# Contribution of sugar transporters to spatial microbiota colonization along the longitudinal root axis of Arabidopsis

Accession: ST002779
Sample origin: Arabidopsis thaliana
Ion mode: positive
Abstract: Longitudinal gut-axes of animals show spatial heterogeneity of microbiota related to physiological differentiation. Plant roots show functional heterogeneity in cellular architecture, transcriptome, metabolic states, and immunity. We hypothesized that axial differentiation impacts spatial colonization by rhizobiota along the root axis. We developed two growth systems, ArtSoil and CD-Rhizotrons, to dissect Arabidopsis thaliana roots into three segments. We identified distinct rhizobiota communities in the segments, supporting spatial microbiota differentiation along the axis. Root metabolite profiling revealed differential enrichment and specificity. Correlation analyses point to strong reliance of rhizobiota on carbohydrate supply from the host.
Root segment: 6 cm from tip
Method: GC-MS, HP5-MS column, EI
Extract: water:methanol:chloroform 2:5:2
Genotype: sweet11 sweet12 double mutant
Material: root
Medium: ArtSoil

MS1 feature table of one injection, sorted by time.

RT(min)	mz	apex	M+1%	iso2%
13.84	258.1	2.6e3	27	16
13.85	393.1	1.1e3	-	-
13.85	156.0	9.4e2	-	-
13.85	392.1	2.5e3	-	-
13.85	276.0	1.3e3	-	-
13.85	205.0	1.3e3	-	-
13.85	186.0	1.2e3	-	-
13.85	68.0	9.3e2	-	-
13.85	302.1	2.4e3	24	-
13.86	188.9	9.4e2	-	-
13.87	204.1	4.2e3	-	-
13.88	342.0	1.2e3	-	-
13.88	294.9	9.0e2	-	-
13.88	357.0	1.1e3	-	-
13.88	356.0	1.5e3	-	-
13.89	355.0	3.5e3	-	-
13.89	431.1	2.0e3	43	-
13.89	282.0	1.0e3	-	-
13.89	429.1	6.5e3	44	-
13.89	221.0	4.0e3	27	26
13.89	341.0	3.0e3	-	-
13.89	281.0	2.4e3	-	-
13.89	400.9	1.2e3	-	-
13.89	209.0	1.2e3	-	-
13.90	266.9	1.0e3	-	-
13.91	118.0	2.9e3	-	-
13.91	224.1	1.5e3	-	-
13.92	299.0	1.4e3	-	-
13.92	270.0	1.2e3	-	-
13.93	246.0	1.4e3	-	-
13.94	140.0	1.9e3	-	-
13.96	193.0	1.8e3	-	-
13.96	343.1	1.3e3	-	-
13.97	142.1	4.1e3	-	-
13.97	203.0	9.4e2	-	-
13.97	174.0	2.2e3	-	-
13.97	192.0	1.9e3	-	-
13.98	217.1	4.3e3	-	-
13.98	218.0	1.5e3	-	-
13.98	189.0	1.2e3	-	-
13.98	219.0	1.0e3	-	-
13.99	157.0	2.4e3	-	-
13.99	143.0	1.6e3	-	-
13.99	256.0	1.3e3	-	-
13.99	170.9	9.5e2	-	-
14.00	319.1	1.1e3	-	-
14.00	171.0	9.9e2	-	-
14.00	259.0	9.6e2	-	-
14.00	292.0	1.2e3	33	-
14.00	98.9	9.8e2	-	-
14.01	66.9	2.1e3	-	-
14.01	333.1	1.6e3	-	-
14.01	185.0	1.5e3	-	-
14.01	303.0	1.3e3	34	-
14.01	183.0	3.3e3	-	-
14.01	129.0	3.0e3	-	-
14.01	305.1	2.8e3	-	-
14.01	231.0	1.8e3	-	-
14.01	229.0	1.3e3	-	-
14.01	285.0	1.2e3	-	-
14.01	306.1	1.1e3	-	-
14.01	222.0	1.0e3	-	-
14.01	211.0	6.1e3	18	13
14.01	465.2	4.1e3	42	26
14.01	245.0	8.8e2	-	-
14.02	257.0	3.4e3	-	-
14.02	221.0	3.1e3	-	-
14.02	215.0	1.0e3	-	-
14.02	301.0	9.1e2	-	-
14.07	242.2	5.9e3	25	12
14.08	262.1	2.5e3	-	-
14.08	116.0	2.7e3	-	-
14.08	256.1	2.0e3	-	-
14.08	84.0	9.7e2	-	-
14.08	83.0	9.5e2	-	-
14.08	129.0	5.3e3	-	-
14.08	145.0	3.5e3	-	-
14.08	346.2	3.1e3	38	17
14.08	95.0	1.2e3	-	-
14.08	142.0	1.2e3	-	-
14.08	98.0	1.2e3	-	-
14.08	112.0	1.2e3	-	-
14.08	174.0	1.1e3	-	-
14.08	154.1	1.0e3	-	-
14.08	300.1	9.3e2	-	-
14.09	132.0	6.1e3	-	-
14.09	204.0	1.8e3	-	-
14.09	257.2	1.5e3	-	-
14.09	201.0	1.1e3	-	-
14.09	81.0	1.0e3	-	-
14.09	241.1	9.1e2	-	-
14.09	95.9	2.0e3	-	-
14.09	144.0	1.6e3	-	-
14.09	191.0	2.3e3	-	-
14.09	193.0	2.0e3	-	-
14.09	195.0	1.6e3	24	-
14.09	111.0	1.2e3	-	-
14.09	93.0	1.1e3	-	-
14.10	217.1	4.7e3	-	-
14.10	192.0	1.3e3	-	-
